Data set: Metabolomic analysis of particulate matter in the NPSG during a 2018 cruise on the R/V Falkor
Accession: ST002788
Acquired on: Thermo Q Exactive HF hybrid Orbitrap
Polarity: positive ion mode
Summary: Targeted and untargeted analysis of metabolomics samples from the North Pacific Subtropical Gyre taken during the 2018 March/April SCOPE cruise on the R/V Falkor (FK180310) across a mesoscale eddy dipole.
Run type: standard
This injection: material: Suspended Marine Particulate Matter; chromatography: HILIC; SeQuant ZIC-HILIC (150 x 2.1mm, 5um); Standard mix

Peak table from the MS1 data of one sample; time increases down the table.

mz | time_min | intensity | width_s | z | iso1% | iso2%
148.097 | 6.76 | 5.1e4 | 12 | - | - | -
222.149 | 6.76 | 5.1e4 | 30 | - | - | -
179.143 | 6.76 | 5.1e4 | 13 | - | - | -
216.124 | 6.76 | 4.8e4 | 27 | - | - | -
376.197 | 6.76 | 4.7e4 | 6 | - | - | -
149.060 | 6.76 | 4.5e4 | 24 | - | - | -
112.084 | 6.76 | 4.2e4 | 10 | - | - | -
273.133 | 6.78 | 7.4e4 | 101 | - | - | -
269.035 | 6.78 | 6.7e4 | 91 | - | - | -
143.070 | 6.78 | 5.7e4 | 60 | - | - | -
151.148 | 6.78 | 5.7e4 | 43 | - | - | -
225.148 | 6.78 | 5.4e4 | 6 | - | - | -
153.127 | 6.78 | 5.3e4 | 37 | - | - | -
166.123 | 6.78 | 4.9e4 | 16 | - | - | -
256.264 | 6.78 | 3.7e4 | 7 | - | - | -
330.141 | 6.80 | 1.6e5 | 19 | - | - | -
105.045 | 6.80 | 5.3e4 | 24 | - | - | -
157.170 | 6.81 | 6.5e4 | 85 | - | - | -
139.050 | 6.81 | 6.2e4 | 34 | - | - | -
314.146 | 6.81 | 5.2e4 | 13 | - | - | -
284.295 | 6.81 | 4.6e4 | 7 | - | - | -
327.141 | 6.83 | 7.2e4 | 21 | - | - | -
111.039 | 6.84 | 4.2e4 | 5 | - | - | -
110.035 | 6.86 | 5.7e4 | 15 | - | - | -
119.090 | 6.86 | 4.5e4 | 19 | - | - | -
183.161 | 6.86 | 3.9e4 | 15 | - | - | -
138.043 | 6.87 | 1.6e5 | 17 | - | - | -
373.111 | 6.87 | 1.6e5 | 16 | - | - | -
237.987 | 6.87 | 4.9e4 | 25 | - | - | -
156.138 | 6.89 | 6.3e4 | 19 | - | - | -
97.040 | 6.89 | 4.4e4 | 8 | - | - | -
262.129 | 6.89 | 4.3e4 | 12 | - | - | -
332.084 | 6.89 | 4.3e4 | 6 | - | - | -
354.940 | 6.89 | 4.1e4 | 5 | - | - | -
105.066 | 6.90 | 4.3e4 | 7 | - | - | -
214.108 | 6.92 | 4.4e4 | 16 | - | - | -
154.123 | 6.92 | 4.0e4 | 11 | - | - | -
438.270 | 6.92 | 3.5e4 | 5 | - | - | -
106.066 | 6.92 | 3.4e4 | 9 | - | - | -
354.051 | 6.93 | 8.3e4 | 88 | - | - | -
390.212 | 6.93 | 5.0e4 | 15 | - | - | -
331.175 | 6.93 | 4.3e4 | 17 | - | - | -
374.217 | 6.93 | 4.3e4 | 6 | - | - | -
376.197 | 6.93 | 4.2e4 | 5 | - | - | -
275.149 | 6.93 | 4.2e4 | 14 | - | - | -
357.191 | 6.93 | 4.0e4 | 9 | - | - | -
130.967 | 6.93 | 3.8e4 | 10 | - | - | -
143.055 | 6.93 | 3.7e4 | 15 | - | - | -
124.004 | 6.93 | 3.5e4 | 11 | - | - | -
209.154 | 6.95 | 5.3e4 | 27 | - | - | -
151.035 | 6.95 | 4.8e4 | 16 | - | - | -
362.181 | 6.96 | 3.4e4 | 5 | - | - | -
319.071 | 6.98 | 1.6e5 | 15 | - | - | -
280.176 | 6.98 | 4.7e4 | 19 | - | - | -
119.069 | 6.98 | 4.1e4 | 9 | - | - | -
335.189 | 6.98 | 3.9e4 | 7 | - | - | -
278.044 | 7.01 | 1.7e5 | 14 | - | - | -
64.017 | 7.01 | 3.9e4 | 14 | - | - | -
134.118 | 7.01 | 3.7e4 | 12 | - | - | -
338.217 | 7.04 | 4.6e4 | 6 | - | - | -
444.867 | 7.06 | 3.8e4 | 9 | - | - | -
125.091 | 7.06 | 3.7e4 | 17 | - | - | -
270.083 | 7.07 | 6.8e4 | 16 | - | - | -
153.102 | 7.07 | 5.6e4 | 39 | - | - | -
266.160 | 7.07 | 5.5e4 | 23 | - | - | -
229.056 | 7.07 | 5.0e4 | 9 | - | - | -
244.118 | 7.07 | 4.5e4 | 13 | - | - | -
127.050 | 7.07 | 4.3e4 | 20 | - | - | -
250.058 | 7.09 | 1.3e5 | 12 | - | - | -
190.002 | 7.09 | 7.3e4 | 12 | - | - | -
127.024 | 7.09 | 6.9e4 | 11 | - | - | -
225.055 | 7.09 | 6.3e4 | 11 | - | - | -
422.238 | 7.09 | 5.7e4 | 28 | - | - | -
341.065 | 7.09 | 5.1e4 | 9 | - | - | -
410.238 | 7.09 | 4.5e4 | 6 | - | - | -
251.128 | 7.09 | 4.3e4 | 5 | - | - | -
179.054 | 7.09 | 4.3e4 | 16 | - | - | -
179.143 | 7.09 | 4.2e4 | 26 | - | - | -
83.050 | 7.09 | 4.1e4 | 41 | - | - | -
251.164 | 7.09 | 3.9e4 | 7 | - | - | -
253.023 | 7.10 | 4.9e4 | 5 | - | - | -
189.113 | 7.10 | 4.4e4 | 8 | - | - | -
297.170 | 7.10 | 4.0e4 | 6 | - | - | -
251.055 | 7.12 | 1.6e5 | 14 | - | - | -
272.098 | 7.12 | 1.4e5 | 10 | - | - | -
254.087 | 7.12 | 9.1e4 | 9 | - | - | -
191.067 | 7.12 | 6.3e4 | 14 | - | - | -
311.057 | 7.12 | 4.4e4 | 6 | - | - | -
311.185 | 7.12 | 4.1e4 | 5 | - | - | -
208.043 | 7.13 | 9.8e4 | 15 | - | - | -
270.031 | 7.13 | 7.2e4 | 11 | - | - | -
145.035 | 7.13 | 6.5e4 | 15 | - | - | -
314.021 | 7.13 | 6.3e4 | 11 | - | - | -
220.118 | 7.13 | 5.3e4 | 15 | - | - | -
406.244 | 7.13 | 5.3e4 | 27 | - | - | -
213.061 | 7.13 | 5.0e4 | 5 | - | - | -
172.181 | 7.13 | 4.4e4 | 14 | - | - | -
253.180 | 7.13 | 4.1e4 | 13 | - | - | -
158.081 | 7.13 | 4.0e4 | 17 | - | - | -
265.035 | 7.15 | 7.0e4 | 11 | - | - | -
222.149 | 7.15 | 4.7e4 | 10 | - | - | -
376.196 | 7.15 | 4.0e4 | 5 | - | - | -
154.098 | 7.15 | 3.7e4 | 5 | - | - | -
316.176 | 7.16 | 4.4e4 | 11 | - | - | -
114.067 | 7.16 | 4.4e4 | 8 | - | - | -
178.123 | 7.16 | 4.3e4 | 21 | - | - | -
83.536 | 7.18 | 5.2e4 | 32 | - | - | -
85.065 | 7.18 | 4.2e4 | 19 | - | - | -
105.045 | 7.18 | 4.1e4 | 14 | - | - | -
72.081 | 7.19 | 1.1e5 | 17 | - | - | -
352.172 | 7.19 | 6.7e4 | 18 | - | - | -
182.024 | 7.19 | 4.4e4 | 6 | - | - | -
85.077 | 7.19 | 4.2e4 | 11 | - | - | -
103.087 | 7.21 | 6.9e4 | 101 | - | - | -
70.066 | 7.21 | 6.1e4 | 78 | - | - | -
115.557 | 7.22 | 6.7e4 | 49 | - | - | -
156.138 | 7.22 | 5.0e4 | 7 | - | - | -
313.165 | 7.22 | 3.8e4 | 6 | - | - | -
316.100 | 7.24 | 1.0e5 | 30 | - | - | -
73.077 | 7.24 | 6.0e4 | 77 | - | - | -
251.128 | 7.24 | 5.2e4 | 10 | - | - | -
357.114 | 7.25 | 1.1e5 | 19 | - | - | -
278.212 | 7.25 | 4.8e4 | 5 | - | - | -
355.171 | 7.27 | 1.1e5 | 20 | - | - | -
158.154 | 7.27 | 7.2e4 | 87 | - | - | -
246.098 | 7.27 | 6.7e4 | 18 | - | - | -
108.056 | 7.27 | 5.3e4 | 40 | - | - | -
143.070 | 7.27 | 5.2e4 | 26 | - | - | -
108.081 | 7.27 | 4.8e4 | 27 | - | - | -
106.066 | 7.27 | 4.4e4 | 11 | - | - | -
136.022 | 7.27 | 4.2e4 | 16 | - | - | -
113.048 | 7.28 | 1.5e5 | 16 | - | - | -
494.074 | 7.28 | 8.8e4 | 16 | - | - | -
111.039 | 7.28 | 7.1e4 | 42 | - | - | -
138.066 | 7.28 | 6.1e4 | 46 | - | - | -
135.067 | 7.28 | 5.8e4 | 34 | - | - | -
96.056 | 7.28 | 5.7e4 | 12 | - | - | -
152.047 | 7.28 | 5.5e4 | 10 | - | - | -
442.869 | 7.28 | 5.3e4 | 21 | - | - | -
97.029 | 7.28 | 4.4e4 | 9 | - | - | -
94.041 | 7.30 | 8.3e4 | 10 | - | - | -
216.086 | 7.30 | 5.2e4 | 28 | - | - | -
214.144 | 7.30 | 4.2e4 | 5 | - | - | -
205.090 | 7.31 | 1.7e5 | 24 | - | - | -
98.061 | 7.31 | 1.3e5 | 39 | - | - | -
245.090 | 7.31 | 6.1e4 | 10 | - | - | -
398.141 | 7.31 | 5.4e4 | 5 | - | - | -
167.154 | 7.31 | 5.2e4 | 24 | - | - | -
336.165 | 7.31 | 5.1e4 | 12 | - | - | -
169.069 | 7.31 | 4.4e4 | 12 | - | - | -
348.115 | 7.33 | 1.8e5 | 14 | 1 | 23 | -
266.075 | 7.33 | 1.1e5 | 16 | - | - | -
206.078 | 7.33 | 7.0e4 | 31 | - | - | -
272.149 | 7.33 | 5.9e4 | 9 | - | - | -
165.128 | 7.33 | 5.1e4 | 9 | - | - | -
294.191 | 7.33 | 5.0e4 | 24 | - | - | -
374.217 | 7.33 | 4.7e4 | 27 | - | - | -
216.124 | 7.33 | 4.2e4 | 6 | - | - | -
259.118 | 7.33 | 4.2e4 | 9 | - | - | -
188.092 | 7.33 | 4.0e4 | 13 | - | - | -
126.055 | 7.34 | 1.6e5 | 24 | - | - | -
307.089 | 7.34 | 1.0e5 | 17 | - | - | -
102.067 | 7.36 | 4.6e4 | 16 | - | - | -
308.134 | 7.38 | 1.6e5 | 21 | - | - | -
223.101 | 7.38 | 7.9e4 | 22 | - | - | -
142.086 | 7.38 | 4.9e4 | 16 | - | - | -
338.181 | 7.38 | 3.5e4 | 8 | - | - | -
220.118 | 7.39 | 6.3e4 | 6 | - | - | -
151.148 | 7.39 | 5.1e4 | 23 | - | - | -
98.069 | 7.39 | 4.8e4 | 15 | - | - | -
394.244 | 7.39 | 4.1e4 | 6 | - | - | -
194.085 | 7.41 | 1.6e5 | 179 | - | - | -
209.154 | 7.41 | 5.9e4 | 13 | - | - | -
183.161 | 7.41 | 5.1e4 | 28 | - | - | -
157.097 | 7.41 | 4.8e4 | 18 | - | - | -
225.149 | 7.41 | 4.7e4 | 33 | - | - | -
150.103 | 7.41 | 4.4e4 | 8 | - | - | -
154.123 | 7.41 | 4.4e4 | 8 | - | - | -
227.212 | 7.41 | 4.3e4 | 10 | - | - | -
113.096 | 7.41 | 4.1e4 | 15 | - | - | -
198.149 | 7.41 | 3.7e4 | 6 | - | - | -
285.133 | 7.41 | 3.6e4 | 6 | - | - | -
278.212 | 7.42 | 5.2e4 | 21 | - | - | -
290.269 | 7.42 | 4.4e4 | 11 | - | - | -
85.065 | 7.44 | 4.7e4 | 6 | - | - | -
136.022 | 7.44 | 4.1e4 | 13 | - | - | -
395.142 | 7.45 | 8.1e4 | 13 | - | - | -
172.116 | 7.48 | 9.6e4 | 137 | - | - | -
174.039 | 7.50 | 1.3e5 | 14 | - | - | -
135.030 | 7.50 | 1.2e5 | 14 | - | - | -
444.867 | 7.50 | 5.5e4 | 18 | - | - | -
183.138 | 7.51 | 5.6e4 | 60 | - | - | -
129.066 | 7.51 | 4.6e4 | 15 | - | - | -
313.164 | 7.51 | 4.6e4 | 11 | - | - | -
167.143 | 7.51 | 3.9e4 | 6 | - | - | -
256.079 | 7.53 | 1.3e5 | 14 | - | - | -
332.170 | 7.53 | 6.0e4 | 15 | - | - | -
287.149 | 7.53 | 5.0e4 | 21 | - | - | -
196.097 | 7.53 | 4.4e4 | 5 | - | - | -
256.264 | 7.53 | 4.0e4 | 10 | - | - | -
297.170 | 7.54 | 5.5e4 | 20 | - | - | -
370.963 | 7.54 | 4.6e4 | 7 | - | - | -
211.097 | 7.56 | 7.8e4 | 53 | - | - | -
96.081 | 7.56 | 5.8e4 | 89 | - | - | -
394.244 | 7.56 | 5.6e4 | 16 | - | - | -
224.128 | 7.56 | 5.4e4 | 8 | - | - | -
117.055 | 7.57 | 6.3e4 | 30 | - | - | -
261.134 | 7.57 | 5.1e4 | 19 | - | - | -
198.009 | 7.57 | 4.8e4 | 7 | - | - | -
183.032 | 7.57 | 4.7e4 | 6 | - | - | -
108.081 | 7.57 | 4.3e4 | 13 | - | - | -
121.966 | 7.59 | 7.8e4 | 146 | - | - | -
83.050 | 7.59 | 4.8e4 | 17 | - | - | -
259.118 | 7.59 | 4.7e4 | 13 | - | - | -
315.180 | 7.59 | 4.2e4 | 9 | - | - | -
280.176 | 7.60 | 5.3e4 | 10 | - | - | -
196.133 | 7.60 | 4.9e4 | 6 | - | - | -
173.081 | 7.60 | 4.9e4 | 6 | - | - | -
188.092 | 7.60 | 4.2e4 | 11 | - | - | -
436.254 | 7.62 | 6.4e4 | 20 | - | - | -
374.217 | 7.62 | 5.6e4 | 10 | - | - | -
334.222 | 7.62 | 4.8e4 | 6 | - | - | -
438.998 | 7.62 | 4.3e4 | 7 | - | - | -
266.160 | 7.62 | 4.3e4 | 15 | - | - | -
154.123 | 7.62 | 4.1e4 | 10 | - | - | -
85.077 | 7.63 | 6.1e4 | 11 | - | - | -
226.108 | 7.65 | 6.4e4 | 62 | - | - | -
105.066 | 7.65 | 6.0e4 | 48 | - | - | -
227.312 | 7.65 | 5.9e4 | 29 | - | - | -
414.981 | 7.65 | 4.7e4 | 10 | - | - | -
122.547 | 7.66 | 8.6e4 | 26 | - | - | -
313.143 | 7.66 | 6.1e4 | 4 | - | - | -
316.176 | 7.66 | 6.0e4 | 24 | - | - | -
121.376 | 7.66 | 5.7e4 | 8 | - | - | -
90.056 | 7.66 | 5.4e4 | 140 | - | - | -
313.044 | 7.66 | 5.4e4 | 25 | - | - | -
216.123 | 7.66 | 4.2e4 | 11 | - | - | -
103.051 | 7.68 | 8.6e4 | 93 | - | - | -
83.038 | 7.68 | 6.2e4 | 49 | - | - | -
74.531 | 7.68 | 5.5e4 | 6 | - | - | -
232.118 | 7.68 | 4.1e4 | 9 | - | - | -
123.965 | 7.68 | 4.0e4 | 7 | - | - | -
61.011 | 7.70 | 7.9e4 | 15 | - | - | -
225.123 | 7.71 | 6.3e4 | 11 | - | - | -
177.091 | 7.71 | 5.4e4 | 16 | - | - | -
294.191 | 7.71 | 5.3e4 | 11 | - | - | -
338.217 | 7.71 | 4.5e4 | 9 | - | - | -
140.107 | 7.71 | 4.1e4 | 7 | - | - | -
95.048 | 7.72 | 1.1e5 | 6 | - | - | -
179.054 | 7.72 | 9.0e4 | 25 | - | - | -
318.112 | 7.72 | 8.4e4 | 30 | - | - | -
179.085 | 7.72 | 6.7e4 | 10 | - | - | -
103.022 | 7.72 | 6.5e4 | 13 | - | - | -
354.939 | 7.72 | 6.2e4 | 9 | - | - | -
127.062 | 7.72 | 5.7e4 | 10 | - | - | -
143.081 | 7.72 | 4.3e4 | 5 | - | - | -
138.103 | 7.74 | 6.4e4 | 28 | - | - | -
202.038 | 7.74 | 6.3e4 | 15 | - | - | -
220.118 | 7.74 | 5.2e4 | 17 | - | - | -
167.154 | 7.74 | 4.0e4 | 7 | - | - | -
88.113 | 7.75 | 1.1e5 | 262 | - | - | -
62.019 | 7.75 | 9.5e4 | 11 | - | - | -
147.115 | 7.75 | 9.3e4 | 21 | - | - | -
370.963 | 7.75 | 5.7e4 | 9 | - | - | -
126.035 | 7.75 | 5.3e4 | 7 | - | - | -
107.050 | 7.75 | 5.0e4 | 10 | - | - | -
160.621 | 7.77 | 1.2e5 | 11 | - | - | -
238.988 | 7.77 | 7.7e4 | 34 | - | - | -
120.689 | 7.77 | 6.4e4 | 13 | - | - | -
86.097 | 7.77 | 5.9e4 | 35 | - | - | -
163.076 | 7.77 | 5.9e4 | 21 | - | - | -
277.199 | 7.77 | 5.6e4 | 51 | - | - | -
216.086 | 7.77 | 4.8e4 | 6 | - | - | -
297.170 | 7.77 | 4.6e4 | 9 | - | - | -
153.103 | 7.77 | 4.5e4 | 5 | - | - | -
183.032 | 7.79 | 5.5e4 | 8 | - | - | -
368.228 | 7.79 | 5.3e4 | 15 | - | - | -
224.128 | 7.79 | 5.2e4 | 12 | - | - | -
126.103 | 7.79 | 4.8e4 | 16 | - | - | -
104.107 | 7.80 | 9.7e4 | 30 | - | - | -
241.999 | 7.80 | 8.6e4 | 9 | - | - | -
74.033 | 7.80 | 6.6e4 | 9 | - | - | -
142.086 | 7.80 | 4.9e4 | 23 | - | - | -
103.956 | 7.82 | 1.6e5 | 54 | - | - | -
213.112 | 7.82 | 1.0e5 | 75 | - | - | -
116.118 | 7.82 | 8.0e4 | 108 | - | - | -
172.181 | 7.82 | 6.3e4 | 71 | - | - | -
210.113 | 7.82 | 6.3e4 | 71 | - | - | -
209.154 | 7.82 | 6.0e4 | 17 | - | - | -
240.998 | 7.82 | 5.7e4 | 15 | - | - | -
222.149 | 7.82 | 5.5e4 | 35 | - | - | -
100.040 | 7.82 | 5.0e4 | 18 | - | - | -
136.022 | 7.82 | 4.8e4 | 5 | - | - | -
85.077 | 7.82 | 4.6e4 | 7 | - | - | -
218.150 | 7.83 | 1.7e5 | 13 | - | - | -
243.073 | 7.83 | 1.4e5 | 11 | - | - | -
180.077 | 7.83 | 1.2e5 | 9 | - | - | -
413.987 | 7.83 | 9.8e4 | 5 | - | - | -
118.123 | 7.83 | 8.3e4 | 181 | - | - | -
160.247 | 7.83 | 7.1e4 | 11 | - | - | -
241.103 | 7.83 | 7.0e4 | 8 | - | - | -
177.127 | 7.83 | 6.8e4 | 51 | - | - | -
166.082 | 7.83 | 6.5e4 | 52 | - | - | -
285.170 | 7.83 | 6.2e4 | 55 | - | - | -
243.016 | 7.83 | 6.2e4 | 5 | - | - | -
149.060 | 7.83 | 5.8e4 | 35 | - | - | -
178.123 | 7.83 | 5.8e4 | 41 | - | - | -
60.058 | 7.83 | 5.4e4 | 7 | - | - | -
137.056 | 7.83 | 5.3e4 | 7 | - | - | -
108.081 | 7.83 | 4.2e4 | 10 | - | - | -
96.056 | 7.83 | 4.1e4 | 15 | - | - | -
97.040 | 7.85 | 1.6e5 | 11 | - | - | -
159.575 | 7.85 | 1.1e5 | 12 | - | - | -
147.984 | 7.85 | 1.0e5 | 110 | - | - | -
139.475 | 7.85 | 8.9e4 | 13 | - | - | -
138.628 | 7.85 | 8.2e4 | 10 | - | - | -
306.101 | 7.85 | 6.8e4 | 15 | - | - | -
350.017 | 7.85 | 6.7e4 | 7 | - | - | -
241.004 | 7.85 | 5.8e4 | 64 | - | - | -
332.170 | 7.85 | 5.7e4 | 17 | - | - | -
102.128 | 7.85 | 4.8e4 | 10 | - | - | -
114.956 | 7.85 | 4.5e4 | 6 | - | - | -
352.197 | 7.86 | 6.7e4 | 46 | - | - | -
273.133 | 7.86 | 6.7e4 | 41 | - | - | -
183.036 | 7.86 | 5.9e4 | 48 | - | - | -
247.167 | 7.86 | 5.7e4 | 18 | - | - | -
226.107 | 7.86 | 5.7e4 | 8 | - | - | -
439.995 | 7.86 | 4.9e4 | 24 | - | - | -
302.196 | 7.86 | 4.8e4 | 22 | - | - | -
139.098 | 7.86 | 4.7e4 | 9 | - | - | -
128.107 | 7.86 | 4.4e4 | 7 | - | - | -
197.995 | 7.88 | 7.0e4 | 53 | - | - | -
444.866 | 7.88 | 5.9e4 | 6 | - | - | -
357.191 | 7.88 | 5.2e4 | 5 | - | - | -
111.039 | 7.88 | 4.5e4 | 17 | - | - | -
278.212 | 7.88 | 3.9e4 | 15 | - | - | -
165.064 | 7.89 | 1.6e5 | 30 | - | - | -
112.084 | 7.89 | 6.1e4 | 10 | - | - | -
135.117 | 7.89 | 6.0e4 | 43 | - | - | -
153.127 | 7.89 | 5.3e4 | 17 | - | - | -
242.223 | 7.89 | 4.9e4 | 14 | - | - | -
316.175 | 7.89 | 4.4e4 | 11 | - | - | -
142.061 | 7.91 | 1.2e5 | 14 | - | - | -
259.118 | 7.91 | 5.3e4 | 10 | - | - | -
182.078 | 7.91 | 4.9e4 | 7 | - | - | -
137.071 | 7.91 | 4.8e4 | 14 | - | - | -
196.133 | 7.91 | 4.7e4 | 17 | - | - | -
269.035 | 7.91 | 4.4e4 | 24 | - | - | -
165.062 | 7.92 | 7.7e4 | 51 | - | - | -
74.531 | 7.92 | 5.8e4 | 10 | - | - | -
239.985 | 7.94 | 6.2e4 | 83 | - | - | -
198.009 | 7.94 | 6.1e4 | 11 | - | - | -
115.087 | 7.94 | 4.5e4 | 6 | - | - | -
442.869 | 7.95 | 5.7e4 | 22 | - | - | -
354.051 | 7.95 | 5.3e4 | 42 | - | - | -
216.086 | 7.95 | 4.4e4 | 8 | - | - | -
227.212 | 7.95 | 4.2e4 | 6 | - | - | -
105.045 | 7.97 | 5.5e4 | 15 | - | - | -
153.077 | 7.97 | 5.1e4 | 24 | - | - | -
501.913 | 7.97 | 4.7e4 | 6 | - | - | -
123.394 | 7.97 | 4.6e4 | 12 | - | - | -
83.050 | 7.97 | 4.2e4 | 14 | - | - | -
373.093 | 7.97 | 4.0e4 | 7 | - | - | -
85.065 | 7.97 | 4.0e4 | 11 | - | - | -
186.160 | 7.98 | 1.3e5 | 50 | - | - | -
136.076 | 7.98 | 4.7e4 | 14 | - | - | -
114.055 | 7.98 | 4.7e4 | 21 | - | - | -
138.066 | 7.98 | 4.5e4 | 8 | - | - | -
130.098 | 7.98 | 4.5e4 | 10 | - | - | -
190.957 | 7.98 | 4.3e4 | 15 | - | - | -
134.071 | 7.98 | 3.7e4 | 10 | - | - | -
130.967 | 8.00 | 5.7e4 | 43 | - | - | -
70.066 | 8.00 | 5.6e4 | 28 | - | - | -
151.148 | 8.00 | 4.8e4 | 24 | - | - | -
167.154 | 8.00 | 4.6e4 | 25 | - | - | -
252.119 | 8.00 | 4.4e4 | 5 | - | - | -
152.047 | 8.00 | 4.2e4 | 10 | - | - | -
157.980 | 8.00 | 3.8e4 | 7 | - | - | -
354.940 | 8.00 | 3.6e4 | 7 | - | - | -
192.138 | 8.00 | 3.5e4 | 9 | - | - | -
394.244 | 8.00 | 3.4e4 | 7 | - | - | -
144.102 | 8.01 | 1.4e5 | 14 | - | - | -
88.051 | 8.01 | 6.2e4 | 24 | - | - | -
244.118 | 8.01 | 5.5e4 | 11 | - | - | -
137.056 | 8.01 | 5.2e4 | 15 | - | - | -
209.154 | 8.01 | 3.7e4 | 14 | - | - | -
382.243 | 8.03 | 4.9e4 | 20 | - | - | -
239.164 | 8.03 | 4.5e4 | 4 | - | - | -
143.070 | 8.03 | 4.3e4 | 19 | - | - | -
101.028 | 8.03 | 3.4e4 | 5 | - | - | -
84.081 | 8.04 | 1.3e5 | 15 | - | - | -
74.024 | 8.04 | 8.8e4 | 14 | - | - | -
95.050 | 8.04 | 7.3e4 | 41 | - | - | -
114.956 | 8.04 | 5.2e4 | 6 | - | - | -
211.092 | 8.06 | 1.2e5 | 13 | - | - | -
177.091 | 8.06 | 4.5e4 | 8 | - | - | -
261.134 | 8.06 | 4.4e4 | 8 | - | - | -
353.981 | 8.06 | 4.2e4 | 6 | - | - | -
226.108 | 8.06 | 3.9e4 | 8 | - | - | -
153.066 | 8.06 | 3.5e4 | 6 | - | - | -
